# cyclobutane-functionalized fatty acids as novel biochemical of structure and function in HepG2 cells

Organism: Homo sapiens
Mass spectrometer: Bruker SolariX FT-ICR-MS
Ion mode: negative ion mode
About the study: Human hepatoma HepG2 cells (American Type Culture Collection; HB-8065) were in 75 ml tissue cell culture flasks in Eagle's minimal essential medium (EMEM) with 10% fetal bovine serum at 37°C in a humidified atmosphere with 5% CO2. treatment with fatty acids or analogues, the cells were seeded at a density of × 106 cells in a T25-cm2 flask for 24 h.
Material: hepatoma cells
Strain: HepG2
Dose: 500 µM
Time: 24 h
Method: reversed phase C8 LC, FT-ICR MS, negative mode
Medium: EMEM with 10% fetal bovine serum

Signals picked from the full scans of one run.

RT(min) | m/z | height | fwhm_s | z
33.45 | 805.559 | 1.3e5 | 37 | -
33.62 | 776.557 | 8.0e4 | 9 | -
33.97 | 767.500 | 9.3e4 | 11 | -
34.14 | 844.510 | 1.0e5 | 9 | -
34.17 | 830.570 | 1.4e5 | 30 | -
34.24 | 981.098 | 1.2e5 | 13 | -
34.26 | 779.534 | 6.5e4 | 8 | -
34.30 | 819.529 | 1.1e5 | 18 | -
34.32 | 831.572 | 6.9e4 | 15 | -
34.41 | 459.196 | 1.1e5 | 77 | -
34.53 | 830.570 | 9.0e4 | 9 | -
34.59 | 794.518 | 1.2e5 | 7 | -
34.68 | 819.529 | 1.3e5 | 21 | -
34.74 | 856.583 | 1.0e5 | 17 | -
34.84 | 981.098 | 1.1e5 | 16 | -
34.84 | 805.560 | 9.3e4 | 21 | -
34.92 | 844.509 | 1.4e5 | 30 | -
34.99 | 804.541 | 9.4e4 | 21 | -
35.00 | 806.572 | 1.2e5 | 25 | -
35.00 | 794.518 | 8.5e4 | 5 | -
35.00 | 718.523 | 7.6e4 | 12 | -
35.11 | 767.500 | 8.2e4 | 9 | -
35.14 | 819.529 | 1.4e5 | 15 | -
35.27 | 794.519 | 1.1e5 | 11 | -
35.38 | 830.569 | 1.2e5 | 38 | -
35.47 | 981.099 | 1.1e5 | 17 | -
35.56 | 806.571 | 1.2e5 | 9 | -
35.62 | 776.507 | 1.0e5 | 6 | -
35.63 | 258.858 | 9.4e4 | 401 | -
35.71 | 766.496 | 1.0e5 | 6 | -
35.72 | 671.067 | 1.4e5 | 46 | -
35.78 | 794.519 | 9.6e4 | 6 | -
35.81 | 820.533 | 6.5e4 | 7 | -
35.84 | 669.085 | 7.5e4 | 10 | -
35.87 | 981.096 | 1.4e5 | 8 | -
35.87 | 767.498 | 7.1e4 | 8 | -
35.89 | 776.544 | 1.1e5 | 32 | -
36.04 | 806.571 | 1.4e5 | 58 | -
36.11 | 669.056 | 8.5e4 | 4 | -
36.25 | 459.196 | 1.3e5 | 36 | -
